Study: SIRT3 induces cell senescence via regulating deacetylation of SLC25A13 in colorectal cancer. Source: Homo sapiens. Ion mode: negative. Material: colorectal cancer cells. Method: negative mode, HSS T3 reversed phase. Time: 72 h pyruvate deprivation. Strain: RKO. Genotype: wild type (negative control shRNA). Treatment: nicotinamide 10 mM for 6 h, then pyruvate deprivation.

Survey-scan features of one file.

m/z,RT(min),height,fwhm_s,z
590.3621,13.26,3.1e5,4,-
212.0925,13.26,3.1e5,18,-
123.0181,13.26,3.1e5,25,-
161.0814,13.26,2.9e5,8,-
232.0825,13.26,2.6e5,20,-
187.0606,13.26,2.5e5,23,-
351.1466,13.26,2.5e5,6,-
160.0610,13.26,2.5e5,18,-
143.0695,13.26,2.4e5,24,-
200.0559,13.26,2.3e5,22,-
174.0767,13.26,2.2e5,16,-
134.9199,13.26,2.2e5,18,-
765.5239,13.26,2.0e5,14,-
148.0610,13.26,2.0e5,17,-
214.0717,13.26,2.0e5,21,-
98.9472,13.26,2.0e5,27,-
190.0718,13.26,2.0e5,13,-
207.0872,13.26,2.0e5,14,-
369.1359,13.26,1.9e5,7,-
114.9343,13.26,1.9e5,15,-
382.1437,13.26,1.9e5,8,-
132.0184,13.26,1.8e5,17,-
387.2847,13.26,1.8e5,4,-
203.0557,13.26,1.8e5,32,-
112.0021,13.26,1.8e5,76,-
96.8360,13.26,1.8e5,12,-
165.0398,13.26,1.8e5,15,-
768.5478,13.26,1.7e5,15,-
249.0981,13.26,1.6e5,11,-
92.0235,13.28,8.2e5,35,-
160.0498,13.28,2.3e5,19,-
78.9571,13.28,2.2e5,11,-
140.0447,13.28,2.1e5,14,-
166.0604,13.28,2.0e5,31,-
164.0335,13.28,1.9e5,53,-
113.0589,13.28,1.7e5,23,-
182.0450,13.28,1.7e5,72,-
112.0214,13.30,1.7e5,10,-
101.0589,13.30,1.7e5,11,-
459.2189,13.30,1.5e5,5,-
196.0235,13.31,2.9e5,5,-
106.0353,13.31,1.9e5,5,-
120.0548,13.33,8.8e5,53,-
205.9648,13.33,3.5e5,7,-
134.0579,13.33,1.7e5,7,-
107.0425,13.34,1.7e6,15,-
131.0346,13.34,1.4e6,11,-
191.0558,13.34,1.1e6,11,-
157.0502,13.34,1.0e6,54,-
171.0658,13.34,7.3e5,54,-
107.0362,13.34,2.9e5,5,-
196.0611,13.34,2.7e5,9,-
146.0535,13.34,2.6e5,16,-
188.0560,13.34,2.3e5,30,-
252.0991,13.34,2.1e5,48,-
122.0340,13.36,6.5e5,11,-
158.0453,13.36,3.3e5,27,-
237.0879,13.36,2.2e5,13,-
176.0448,13.36,2.1e5,67,-
162.0655,13.36,1.6e5,24,-
199.0720,13.36,1.6e5,20,-
162.0291,13.36,1.6e5,26,-
173.1165,13.36,1.6e5,10,-
368.2426,13.38,1.9e6,5,1
285.2422,13.38,9.9e5,5,-
311.2215,13.38,8.7e5,5,-
295.2265,13.38,6.7e5,5,-
199.0960,13.38,5.6e5,5,-
293.2110,13.38,4.5e5,4,-
325.2370,13.38,4.1e5,5,-
309.2060,13.38,3.3e5,4,-
554.4764,13.38,3.1e5,7,-
408.1592,13.38,3.0e5,5,-
344.2691,13.38,2.9e5,4,-
381.2454,13.38,2.9e5,9,-
201.1116,13.38,2.9e5,8,-
136.8897,13.38,2.8e5,10,-
215.1274,13.38,2.6e5,9,-
313.2372,13.38,2.4e5,7,-
358.2406,13.38,2.4e5,5,-
377.1623,13.38,2.0e5,4,-
213.1117,13.38,1.9e5,12,-
346.2137,13.38,1.8e5,5,-
443.2455,13.38,1.8e5,7,-
227.1275,13.38,1.6e5,5,-
371.2802,13.38,1.6e5,6,-
350.2321,13.39,1.7e6,4,1
279.2317,13.39,1.4e6,5,1
352.2478,13.39,1.4e6,5,1
248.9720,13.39,7.3e5,73,-
364.2479,13.39,5.1e5,5,-
489.2756,13.39,3.6e5,17,1
380.2424,13.39,2.2e5,4,-
395.1516,13.39,2.1e5,4,-
149.0226,13.39,1.9e5,16,-
116.9232,13.39,1.9e5,5,-
356.2615,13.39,1.9e5,6,-
133.0124,13.39,1.7e5,8,-
489.2571,13.39,1.7e5,5,-
188.0924,13.39,1.6e5,52,-
